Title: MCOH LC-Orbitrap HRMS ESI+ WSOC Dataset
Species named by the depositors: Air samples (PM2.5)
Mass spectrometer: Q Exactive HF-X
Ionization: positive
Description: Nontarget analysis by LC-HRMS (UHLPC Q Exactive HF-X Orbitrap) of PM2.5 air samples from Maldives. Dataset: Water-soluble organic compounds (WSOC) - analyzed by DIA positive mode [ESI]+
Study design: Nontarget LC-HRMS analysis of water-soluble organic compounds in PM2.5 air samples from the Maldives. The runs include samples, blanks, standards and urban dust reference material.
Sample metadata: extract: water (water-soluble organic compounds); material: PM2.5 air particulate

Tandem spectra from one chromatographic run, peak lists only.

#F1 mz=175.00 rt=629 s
    98.100: 100
    83.093: 40
    116.107: 36
    81.077: 35
    55.054: 33
    91.059: 29
    107.087: 27
    121.101: 20
    79.059: 20
    65.039: 20
    93.074: 19
    105.071: 18
    95.053: 17
    114.091: 15
    135.080: 14
    67.054: 13
    149.096: 12
    53.039: 12
    109.065: 12
    133.101: 12
    109.101: 11
    95.090: 11

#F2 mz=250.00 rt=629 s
    59.061: 100
    91.059: 53
    113.034: 34
    95.053: 33
    65.039: 33
    244.092: 32
    69.992: 29
    79.059: 29
    115.054: 29
    109.065: 26
    107.087: 25
    53.039: 22
    200.066: 21
    81.077: 21
    93.074: 20
    55.054: 19
    105.071: 18
    128.062: 18
    77.041: 18
    123.080: 17
    67.054: 17
    99.047: 17

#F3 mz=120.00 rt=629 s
    60.045: 100
    91.059: 93
    94.069: 85
    55.054: 75
    67.054: 68
    79.059: 68
    58.065: 54
    69.070: 49
    65.039: 48
    81.077: 47
    59.073: 37
    95.053: 37
    118.086: 35
    105.071: 33
    53.039: 31
    50.015: 26
    105.046: 25
    96.049: 24
    93.074: 24
    51.023: 23
    100.079: 21
    92.055: 19

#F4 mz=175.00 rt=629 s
    98.100: 100
    107.087: 48
    83.093: 41
    91.059: 40
    55.054: 39
    81.077: 38
    116.107: 37
    114.091: 33
    133.101: 32
    93.074: 31
    65.039: 28
    79.059: 27
    105.071: 24
    95.053: 24
    121.101: 23
    109.065: 17
    67.054: 17
    53.039: 16
    51.023: 16
    135.080: 15
    77.041: 15
    109.101: 14

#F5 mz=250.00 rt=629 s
    59.061: 100
    91.059: 45
    95.053: 30
    65.039: 27
    113.034: 27
    244.092: 25
    79.059: 24
    115.054: 23
    69.992: 20
    107.087: 19
    109.065: 18
    200.066: 17
    81.077: 17
    93.074: 17
    53.039: 16
    77.041: 16
    105.071: 15
    55.054: 15
    67.054: 14
    121.101: 14
    123.080: 14
    99.047: 14

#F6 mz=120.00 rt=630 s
    60.045: 100
    91.059: 95
    94.069: 83
    79.059: 73
    55.054: 71
    67.054: 69
    58.065: 55
    65.039: 52
    81.077: 46
    69.070: 43
    59.073: 41
    95.053: 39
    105.071: 36
    53.039: 35
    118.086: 33
    50.015: 27
    93.074: 26
    51.023: 25
    105.046: 25
    96.049: 20
    92.055: 19
    100.079: 18

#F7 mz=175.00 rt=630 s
    98.100: 100
    107.087: 80
    133.101: 76
    114.091: 66
    91.059: 57
    83.093: 52
    55.054: 50
    93.074: 43
    65.039: 42
    81.077: 41
    105.071: 37
    116.107: 35
    79.059: 34
    161.096: 30
    95.053: 29
    121.101: 26
    135.117: 26
    53.039: 23
    77.041: 22
    67.054: 22
    51.023: 20
    119.085: 19

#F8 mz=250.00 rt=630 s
    59.061: 100
    91.059: 40
    65.039: 26
    95.053: 25
    113.034: 24
    79.059: 23
    244.092: 22
    115.054: 20
    69.992: 19
    107.087: 19
    109.065: 18
    93.074: 17
    53.039: 17
    200.066: 16
    81.077: 15
    99.047: 15
    55.054: 14
    77.041: 14
    67.054: 14
    105.071: 13
    95.090: 13
    128.062: 13

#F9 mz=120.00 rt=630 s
    91.059: 100
    60.045: 95
    94.069: 75
    79.059: 74
    55.054: 68
    67.054: 63
    58.065: 54
    65.039: 47
    105.071: 44
    95.053: 43
    59.073: 43
    81.077: 38
    69.070: 36
    53.039: 34
    118.086: 30
    93.074: 29
    51.023: 25
    50.015: 25
    105.046: 24
    96.049: 20
    92.055: 18
    100.079: 18

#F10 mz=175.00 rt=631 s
    107.087: 100
    133.101: 94
    114.091: 88
    98.100: 69
    91.059: 64
    83.093: 51
    93.074: 47
    105.071: 45
    65.039: 44
    55.054: 41
    79.059: 39
    95.053: 38
    81.077: 37
    161.096: 36
    135.117: 35
    116.107: 25
    77.041: 23
    51.023: 22
    53.039: 21
    121.101: 21
    67.054: 20
    119.085: 19

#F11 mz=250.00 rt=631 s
    59.061: 100
    91.059: 40
    65.039: 24
    95.053: 23
    113.034: 23
    244.092: 21
    115.054: 21
    79.059: 20
    69.992: 19
    107.087: 17
    200.066: 16
    53.039: 14
    93.074: 14
    109.065: 14
    179.106: 14
    77.041: 13
    81.077: 13
    55.054: 13
    99.047: 12
    97.068: 12
    67.054: 12
    105.046: 12

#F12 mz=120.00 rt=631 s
    91.059: 100
    60.045: 87
    94.069: 75
    79.059: 71
    55.054: 62
    67.054: 58
    58.065: 56
    65.039: 45
    59.073: 40
    105.071: 40
    81.077: 37
    95.053: 36
    118.086: 32
    69.070: 32
    53.039: 31
    93.074: 28
    51.023: 26
    50.015: 25
    105.046: 23
    96.049: 18
    100.079: 18
    92.055: 16

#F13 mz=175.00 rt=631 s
    114.091: 100
    133.101: 95
    107.087: 86
    91.059: 51
    98.100: 44
    83.093: 43
    93.074: 43
    105.071: 40
    55.054: 36
    161.096: 34
    65.039: 34
    79.059: 33
    135.117: 31
    95.053: 30
    81.077: 29
    121.101: 17
    119.085: 17
    77.041: 16
    109.065: 16
    67.054: 16
    53.039: 15
    109.101: 15

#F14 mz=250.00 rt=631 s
    59.061: 100
    91.059: 35
    95.053: 23
    65.039: 23
    79.059: 21
    113.034: 21
    244.092: 20
    115.054: 19
    53.039: 17
    107.087: 16
    69.992: 16
    93.074: 14
    179.106: 14
    109.065: 13
    81.077: 13
    200.066: 13
    55.054: 13
    77.041: 12
    105.071: 11
    67.054: 11
    99.047: 11
    121.101: 11

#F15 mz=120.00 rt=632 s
    91.059: 100
    60.045: 98
    94.069: 79
    79.059: 76
    55.054: 62
    67.054: 57
    58.065: 53
    65.039: 49
    95.053: 44
    59.073: 43
    81.077: 43
    105.071: 42
    53.039: 35
    69.070: 35
    118.086: 34
    93.074: 32
    50.015: 29
    51.023: 26
    105.046: 24
    55.018: 17
    96.049: 17
    100.079: 17

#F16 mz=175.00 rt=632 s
    114.091: 100
    133.101: 69
    107.087: 67
    91.059: 37
    83.093: 36
    93.074: 30
    55.054: 29
    98.100: 28
    65.039: 27
    79.059: 27
    105.071: 27
    161.096: 25
    135.117: 24
    95.053: 22
    81.077: 19
    77.041: 14
    53.039: 14
    51.023: 13
    67.054: 13
    119.085: 13
    121.101: 12
    109.065: 12

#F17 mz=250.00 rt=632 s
    59.061: 100
    91.059: 35
    65.039: 22
    95.053: 22
    79.059: 21
    113.034: 20
    115.054: 19
    244.092: 18
    107.087: 17
    69.992: 17
    53.039: 15
    179.106: 14
    109.065: 14
    55.054: 13
    200.066: 13
    77.041: 13
    93.074: 13
    81.077: 12
    95.090: 11
    105.071: 11
    99.047: 11
    123.080: 11

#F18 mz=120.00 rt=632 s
    91.059: 100
    60.045: 92
    94.069: 78
    79.059: 75
    55.054: 64
    67.054: 59
    58.065: 56
    65.039: 48
    105.071: 46
    95.053: 43
    81.077: 41
    59.073: 36
    69.070: 36
    53.039: 36
    118.086: 33
    50.015: 29
    93.074: 29
    51.023: 29
    105.046: 26
    96.049: 21
    53.002: 19
    100.079: 18

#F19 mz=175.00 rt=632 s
    114.091: 100
    133.101: 48
    107.087: 48
    83.093: 33
    91.059: 29
    55.054: 24
    105.071: 23
    79.059: 22
    93.074: 22
    161.096: 19
    65.039: 19
    98.100: 18
    95.053: 17
    135.117: 16
    81.077: 13
    77.041: 11
    96.085: 11
    53.039: 10
    119.085: 9
    121.101: 9
    51.023: 9
    67.054: 9

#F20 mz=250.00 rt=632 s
    59.061: 100
    91.059: 35
    95.053: 24
    113.034: 21
    65.039: 21
    79.059: 19
    115.054: 19
    107.087: 18
    244.092: 17
    69.992: 16
    59.049: 14
    53.039: 14
    93.074: 14
    109.065: 14
    81.077: 13
    77.041: 13
    55.054: 13
    179.106: 13
    200.066: 13
    123.080: 12
    105.071: 12
    99.047: 11

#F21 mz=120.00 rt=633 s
    91.059: 100
    60.045: 83
    79.059: 79
    94.069: 75
    55.054: 55
    67.054: 55
    58.065: 50
    65.039: 44
    105.071: 43
    95.053: 41
    59.073: 40
    81.077: 36
    69.070: 32
    118.086: 31
    53.039: 30
    93.074: 29
    105.046: 27
    51.023: 25
    50.015: 24
    95.090: 16
    96.049: 16
    103.056: 15

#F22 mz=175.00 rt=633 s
    114.091: 100
    107.087: 35
    133.101: 33
    83.093: 30
    55.054: 24
    91.059: 21
    79.059: 20
    93.074: 18
    105.071: 15
    65.039: 14
    95.053: 13
    98.100: 13
    135.117: 12
    161.096: 12
    81.077: 11
    96.085: 11
    77.041: 8
    51.023: 8
    67.054: 8
    53.039: 8
    121.101: 8
    119.085: 7

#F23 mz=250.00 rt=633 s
    59.061: 100
    91.059: 35
    95.053: 24
    65.039: 22
    79.059: 21
    113.034: 21
    244.092: 19
    115.054: 18
    59.049: 17
    69.992: 17
    53.039: 16
    107.087: 15
    109.065: 14
    77.041: 14
    55.054: 13
    93.074: 13
    200.066: 13
    81.077: 13
    105.071: 12
    114.091: 12
    123.080: 12
    67.054: 11

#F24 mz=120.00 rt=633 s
    91.059: 100
    60.045: 91
    79.059: 80
    94.069: 70
    67.054: 58
    58.065: 58
    55.054: 57
    105.071: 50
    65.039: 46
    95.053: 42
    59.073: 39
    53.039: 35
    81.077: 34
    118.086: 32
    93.074: 31
    69.070: 31
    50.015: 30
    51.023: 27
    105.046: 25
    96.049: 19
    100.079: 16
    53.002: 16

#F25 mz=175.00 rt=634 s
    114.091: 100
    83.093: 30
    107.087: 29
    133.101: 27
    55.054: 21
    91.059: 19
    79.059: 18
    93.074: 15
    65.039: 14
    105.071: 14
    95.053: 12
    96.085: 10
    98.100: 10
    161.096: 10
    135.117: 10
    81.077: 10
    53.039: 8
    77.041: 8
    67.054: 8
    121.101: 7
    115.094: 7
    119.085: 7

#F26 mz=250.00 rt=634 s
    59.061: 100
    91.059: 39
    95.053: 27
    113.034: 25
    65.039: 25
    244.092: 23
    79.059: 23
    115.054: 22
    59.049: 20
    69.992: 20
    53.039: 18
    109.065: 18
    200.066: 17
    107.087: 17
    81.077: 17
    55.054: 16
    93.074: 16
    114.091: 15
    77.041: 15
    123.080: 14
    67.054: 13
    105.071: 13

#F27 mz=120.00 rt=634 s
    91.059: 100
    60.045: 93
    94.069: 79
    79.059: 78
    67.054: 62
    55.054: 61
    58.065: 50
    105.071: 47
    65.039: 42
    95.053: 41
    59.073: 38
    81.077: 38
    53.039: 38
    69.070: 34
    118.086: 30
    51.023: 27
    50.015: 26
    93.074: 26
    105.046: 26
    96.049: 20
    100.079: 18
    55.018: 17

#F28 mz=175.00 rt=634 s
    114.091: 100
    83.093: 30
    107.087: 24
    55.054: 24
    133.101: 22
    91.059: 18
    79.059: 18
    93.074: 13
    105.071: 13
    65.039: 12
    95.053: 11
    96.085: 11
    81.077: 9
    67.054: 9
    161.096: 9
    77.041: 8
    53.039: 8
    135.117: 8
    98.100: 8
    51.023: 8
    121.101: 7
    115.094: 6

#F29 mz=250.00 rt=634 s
    59.061: 100
    91.059: 45
    95.053: 32
    244.092: 29
    79.059: 28
    113.034: 27
    65.039: 27
    115.054: 25
    59.049: 21
    69.992: 21
    81.077: 19
    107.087: 19
    53.039: 19
    109.065: 18
    200.066: 18
    93.074: 18
    77.041: 17
    55.054: 16
    123.080: 16
    67.054: 16
    105.071: 15
    182.056: 15

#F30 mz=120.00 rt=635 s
    60.045: 100
    91.059: 91
    79.059: 76
    94.069: 75
    67.054: 62
    55.054: 60
    58.065: 49
    95.053: 44
    65.039: 44
    105.071: 43
    59.073: 40
    81.077: 39
    53.039: 36
    69.070: 30
    93.074: 28
    51.023: 28
    50.015: 28
    118.086: 26
    105.046: 25
    96.049: 19
    100.079: 19
    98.987: 18

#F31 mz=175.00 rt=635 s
    114.091: 100
    83.093: 27
    55.054: 23
    107.087: 20
    79.059: 18
    133.101: 18
    91.059: 16
    93.074: 13
    95.053: 12
    65.039: 12
    105.071: 12
    96.085: 10
    81.077: 10
    67.054: 8
    77.041: 8
    121.101: 8
    53.039: 8
    51.023: 7
    98.100: 7
    115.094: 7
    161.096: 7
    95.090: 6

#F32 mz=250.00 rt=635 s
    59.061: 100
    91.059: 44
    95.053: 31
    65.039: 27
    79.059: 27
    113.034: 26
    244.092: 25
    115.054: 24
    59.049: 22
    69.992: 22
    53.039: 21
    109.065: 18
    55.054: 18
    107.087: 18
    77.041: 17
    93.074: 17
    200.066: 17
    67.054: 16
    81.077: 16
    105.071: 16
    114.091: 15
    123.080: 15

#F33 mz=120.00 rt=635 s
    60.045: 100
    91.059: 98
    79.059: 81
    94.069: 78
    67.054: 66
    55.054: 64
    58.065: 53
    105.071: 50
    65.039: 48
    95.053: 44
    81.077: 40
    59.073: 37
    53.039: 35
    69.070: 33
    50.015: 31
    51.023: 30
    93.074: 29
    118.086: 27
    105.046: 25
    96.049: 23
    100.079: 21
    55.018: 17

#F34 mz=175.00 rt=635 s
    114.091: 100
    83.093: 29
    55.054: 22
    79.059: 18
    107.087: 16
    91.059: 14
    133.101: 13
    93.074: 11
    65.039: 10
    95.053: 10
    105.071: 10
    96.085: 10
    67.054: 9
    81.077: 9
    53.039: 7
    98.100: 7
    121.101: 7
    77.041: 7
    115.095: 6
    51.023: 6
    109.065: 6
    119.085: 5

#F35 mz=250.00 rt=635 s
    59.061: 100
    91.059: 46
    95.053: 33
    65.039: 30
    79.059: 28
    113.034: 28
    115.054: 26
    244.092: 25
    69.992: 22
    53.039: 22
    59.049: 21
    55.054: 18
    109.065: 18
    81.077: 18
    93.074: 17
    200.066: 17
    107.087: 17
    77.041: 16
    123.080: 16
    67.054: 16
    105.046: 15
    99.047: 14

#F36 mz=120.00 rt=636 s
    60.045: 100
    91.059: 90
    79.059: 72
    67.054: 66
    94.069: 60
    55.054: 58
    58.065: 52
    105.071: 44
    65.039: 43
    59.073: 41
    81.077: 41
    95.053: 39
    53.039: 34
    118.086: 32
    51.023: 26
    50.015: 26
    93.074: 24
    69.070: 24
    105.046: 22
    96.049: 19
    100.079: 18
    55.018: 15

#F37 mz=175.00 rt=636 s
    114.091: 100
    83.093: 29
    55.054: 24
    79.059: 19
    107.087: 17
    91.059: 16
    133.101: 14
    65.039: 13
    93.074: 12
    95.053: 12
    67.054: 11
    81.077: 11
    105.071: 11
    96.085: 10
    53.039: 9
    77.041: 8
    51.023: 8
    115.094: 7
    109.065: 7
    109.101: 7
    98.100: 7
    121.101: 7

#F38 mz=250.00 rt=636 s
    59.061: 100
    91.059: 40
    95.053: 30
    113.034: 27
    65.039: 26
    79.059: 25
    244.092: 24
    115.054: 22
    53.039: 19
    69.992: 19
    59.049: 18
    81.077: 18
    107.087: 17
    109.065: 17
    93.074: 17
    55.054: 16
    99.047: 16
    67.054: 16
    200.066: 16
    123.080: 16
    121.101: 15
    77.041: 15

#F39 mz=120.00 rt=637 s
    60.045: 100
    91.059: 91
    79.059: 73
    67.054: 67
    55.054: 63
    94.069: 62
    58.065: 56
    65.039: 46
    81.077: 46
    59.073: 45
    95.053: 41
    105.071: 41
    53.039: 34
    118.086: 33
    69.070: 29
    93.074: 27
    50.015: 27
    51.023: 27
    105.046: 23
    100.079: 21
    96.049: 20
    95.090: 18

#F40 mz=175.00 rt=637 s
    114.091: 100
    83.093: 31
    55.054: 24
    79.059: 19
    91.059: 18
    107.087: 17
    67.054: 16
    81.077: 14
    93.074: 14
    65.039: 13
    95.053: 13
    105.071: 13
    133.101: 12
    96.085: 10
    53.039: 9
    109.101: 9
    109.065: 8
    121.101: 8
    77.041: 7
    51.023: 7
    98.100: 7
    95.090: 7

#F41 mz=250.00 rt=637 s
    59.061: 100
    91.059: 44
    95.053: 32
    79.059: 27
    65.039: 27
    113.034: 27
    244.092: 25
    115.054: 22
    69.992: 21
    107.087: 20
    53.039: 19
    81.077: 19
    59.049: 19
    99.047: 19
    109.065: 19
    55.054: 18
    95.090: 17
    200.066: 17
    93.074: 17
    123.080: 16
    77.041: 16
    105.071: 16

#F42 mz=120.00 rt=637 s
    91.059: 100
    60.045: 92
    79.059: 77
    67.054: 68
    58.065: 61
    55.054: 58
    94.069: 57
    65.039: 46
    59.073: 45
    81.077: 44
    105.071: 44
    95.053: 38
    118.086: 36
    53.039: 31
    69.070: 26
    93.074: 23
    105.046: 22
    50.015: 22
    51.023: 21
    100.079: 20
    96.049: 20
    98.987: 19

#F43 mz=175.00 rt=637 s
    114.091: 100
    83.093: 31
    55.054: 27
    79.059: 23
    91.059: 21
    67.054: 20
    81.077: 19
    107.087: 17
    93.074: 16
    65.039: 15
    105.071: 15
    95.053: 15
    133.101: 13
    96.085: 12
    109.101: 11
    53.039: 10
    51.023: 10
    109.065: 10
    77.041: 9
    95.090: 9
    98.100: 8
    153.138: 8

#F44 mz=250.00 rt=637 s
    59.061: 100
    91.059: 49
    95.053: 35
    65.039: 33
    79.059: 32
    113.034: 31
    244.092: 31
    115.054: 29
    99.047: 25
    53.039: 24
    69.992: 23
    59.049: 21
    107.087: 21
    200.066: 20
    81.077: 20
    109.065: 20
    123.080: 19
    77.041: 19
    67.054: 19
    55.054: 18
    95.090: 18
    93.074: 18

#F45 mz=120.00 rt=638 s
    60.045: 100
    91.059: 95
    67.054: 69
    79.059: 68
    55.054: 60
    58.065: 59
    94.069: 54
    81.077: 48
    65.039: 44
    59.073: 41
    105.071: 41
    95.053: 37
    118.086: 34
    53.039: 33
    69.070: 28
    50.015: 27
    51.023: 26
    93.074: 24
    105.046: 19
    100.079: 19
    96.072: 18
    98.987: 18

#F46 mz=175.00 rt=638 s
    114.091: 100
    83.093: 31
    55.054: 29
    67.054: 26
    79.059: 25
    91.059: 24
    81.077: 22
    107.087: 20
    93.074: 19
    95.053: 16
    65.039: 16
    105.071: 16
    109.101: 15
    133.101: 12
    153.138: 12
    109.065: 12
    96.085: 11
    51.023: 11
    95.090: 11
    53.039: 10
    121.101: 10
    77.041: 9

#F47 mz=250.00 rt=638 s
    59.061: 100
    91.059: 48
    95.053: 31
    65.039: 29
    79.059: 26
    115.054: 26
    113.034: 24
    99.047: 23
    69.992: 23
    59.049: 23
    53.039: 21
    244.092: 21
    81.077: 19
    109.065: 18
    107.087: 18
    77.041: 18
    55.054: 17
    95.090: 16
    93.074: 16
    67.054: 16
    105.071: 16
    123.080: 16

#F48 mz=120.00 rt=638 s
    60.045: 100
    91.059: 99
    67.054: 74
    79.059: 73
    55.054: 63
    58.065: 60
    81.077: 55
    94.069: 53
    65.039: 47
    59.073: 45
    95.053: 39
    105.071: 38
    118.086: 36
    53.039: 33
    51.023: 27
    69.070: 25
    96.072: 24
    50.015: 24
    93.074: 22
    105.046: 21
    100.079: 20
    96.049: 20

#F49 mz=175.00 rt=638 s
    114.091: 100
    67.054: 32
    83.093: 32
    81.077: 28
    55.054: 27
    79.059: 27
    91.059: 27
    93.074: 22
    107.087: 22
    153.138: 21
    105.071: 20
    95.053: 20
    65.039: 19
    109.101: 18
    123.080: 14
    109.065: 13
    133.101: 13
    95.090: 12
    53.039: 12
    51.023: 11
    96.085: 11
    119.085: 11

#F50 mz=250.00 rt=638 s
    59.061: 100
    91.059: 46
    95.053: 31
    99.047: 30
    65.039: 30
    113.034: 28
    244.092: 27
    79.059: 27
    59.049: 24
    115.054: 23
    107.087: 21
    69.992: 21
    109.065: 20
    53.039: 20
    81.077: 19
    123.080: 18
    200.066: 18
    93.074: 18
    95.090: 17
    67.054: 17
    105.071: 16
    77.041: 16

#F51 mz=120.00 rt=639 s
    60.045: 100
    91.059: 89
    67.054: 73
    55.054: 66
    79.059: 65
    94.069: 56
    58.065: 53
    81.077: 46
    65.039: 46
    95.053: 40
    105.071: 39
    59.073: 34
    53.039: 33
    118.086: 31
    69.070: 26
    50.015: 26
    51.023: 25
    105.046: 22
    96.072: 22
    93.074: 21
    100.079: 21
    96.049: 20

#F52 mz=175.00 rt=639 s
    114.091: 100
    67.054: 39
    83.093: 34
    55.054: 32
    91.059: 32
    153.138: 29
    81.077: 29
    79.059: 28
    93.074: 24
    107.087: 24
    95.053: 22
    105.071: 22
    109.101: 22
    65.039: 21
    95.090: 16
    109.065: 15
    123.080: 14
    110.084: 13
    53.039: 13
    51.023: 13
    133.101: 12
    121.101: 12

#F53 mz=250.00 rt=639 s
    59.061: 100
    91.059: 45
    99.047: 36
    95.053: 29
    65.039: 26
    79.059: 25
    115.054: 24
    113.034: 24
    244.092: 23
    69.992: 22
    59.049: 22
    107.087: 20
    53.039: 19
    93.074: 19
    109.065: 19
    81.077: 18
    95.090: 17
    67.054: 17
    77.041: 16
    55.054: 15
    123.080: 15
    200.066: 15

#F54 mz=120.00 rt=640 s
    60.045: 100
    91.059: 97
    67.054: 78
    79.059: 69
    55.054: 63
    58.065: 51
    81.077: 45
    94.069: 45
    65.039: 44
    59.073: 38
    95.053: 38
    105.071: 37
    53.039: 31
    118.086: 31
    96.072: 26
    51.023: 24
    93.074: 23
    50.015: 22
    100.079: 21
    105.046: 21
    69.070: 21
    98.987: 19

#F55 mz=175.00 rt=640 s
    114.091: 100
    67.054: 53
    91.059: 42
    83.093: 37
    81.077: 37
    55.054: 37
    79.059: 37
    153.138: 36
    93.074: 32
    107.087: 31
    105.071: 30
    65.039: 30
    95.053: 28
    109.101: 28
    95.090: 23
    109.065: 21
    123.080: 20
    53.039: 18
    51.023: 17
    119.085: 16
    133.101: 16
    77.041: 16

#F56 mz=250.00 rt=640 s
    59.061: 100
    99.047: 49
    91.059: 46
    95.053: 32
    59.049: 26
    65.039: 25
    113.034: 25
    115.054: 24
    79.059: 24
    244.092: 22
    93.074: 22
    69.992: 20
    109.065: 19
    53.039: 19
    107.087: 19
    81.077: 19
    71.049: 19
    95.090: 19
    123.080: 16
    200.066: 16
    105.071: 16
    77.041: 16

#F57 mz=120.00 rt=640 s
    91.059: 100
    60.045: 92
    67.054: 72
    79.059: 66
    55.054: 60
    58.065: 59
    81.077: 49
    65.039: 46
    59.073: 40
    105.071: 40
    94.069: 39
    95.053: 38
    53.039: 34
    118.086: 33
    96.072: 30
    105.046: 25
    93.074: 25
    51.023: 22
    50.015: 22
    100.079: 21
    69.045: 21
    69.070: 20

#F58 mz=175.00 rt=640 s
    114.091: 100
    67.054: 65
    91.059: 51
    81.077: 44
    55.054: 43
    153.138: 41
    93.074: 40
    79.059: 40
    83.093: 39
    109.101: 34
    107.087: 34
    65.039: 33
    105.071: 32
    95.053: 31
    95.090: 26
    123.080: 23
    109.065: 23
    51.023: 23
    119.085: 20
    110.084: 20
    53.039: 20
    115.054: 18

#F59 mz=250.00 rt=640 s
    59.061: 100
    99.047: 54
    91.059: 44
    95.053: 32
    59.049: 29
    113.034: 25
    79.059: 24
    65.039: 24
    244.092: 23
    93.074: 23
    115.054: 22
    69.992: 19
    95.090: 19
    71.049: 19
    107.087: 18
    53.039: 17
    121.065: 17
    81.077: 17
    109.065: 17
    105.071: 16
    67.054: 16
    77.041: 15

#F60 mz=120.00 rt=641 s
    60.045: 100
    91.059: 98
    67.054: 76
    55.054: 67
    79.059: 67
    58.065: 59
    59.073: 49
    65.039: 47
    81.077: 46
    105.071: 43
    94.069: 40
    95.053: 40
    118.086: 34
    53.039: 32
    96.072: 30
    69.045: 24
    51.023: 24
    105.046: 24
    50.015: 24
    93.074: 21
    69.070: 20
    100.079: 20

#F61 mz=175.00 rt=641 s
    114.091: 100
    67.054: 75
    91.059: 62
    153.138: 52
    81.077: 51
    93.074: 49
    55.054: 45
    79.059: 44
    109.101: 43
    65.039: 41
    107.087: 39
    95.053: 38
    83.093: 38
    105.071: 38
    109.065: 32
    95.090: 29
    123.080: 28
    119.085: 25
    53.039: 25
    110.084: 24
    173.059: 23
    51.023: 22

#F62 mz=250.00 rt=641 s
    59.061: 100
    99.047: 50
    91.059: 46
    95.053: 33
    59.049: 31
    93.074: 27
    113.034: 26
    65.039: 26
    79.059: 26
    244.092: 24
    115.054: 24
    121.065: 22
    95.090: 21
    109.065: 20
    53.039: 20
    81.077: 19
    107.087: 19
    69.992: 19
    71.049: 18
    123.080: 18
    119.085: 17
    77.041: 17

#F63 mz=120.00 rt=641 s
    91.059: 100
    60.045: 92
    67.054: 72
    55.054: 64
    79.059: 62
    58.065: 60
    65.039: 50
    59.073: 44
    81.077: 44
    105.071: 43
    95.053: 37
    118.086: 34
    94.069: 31
    53.039: 30
    96.072: 28
    50.015: 24
    93.074: 23
    51.023: 22
    95.065: 22
    71.049: 22
    69.045: 21
    105.046: 21
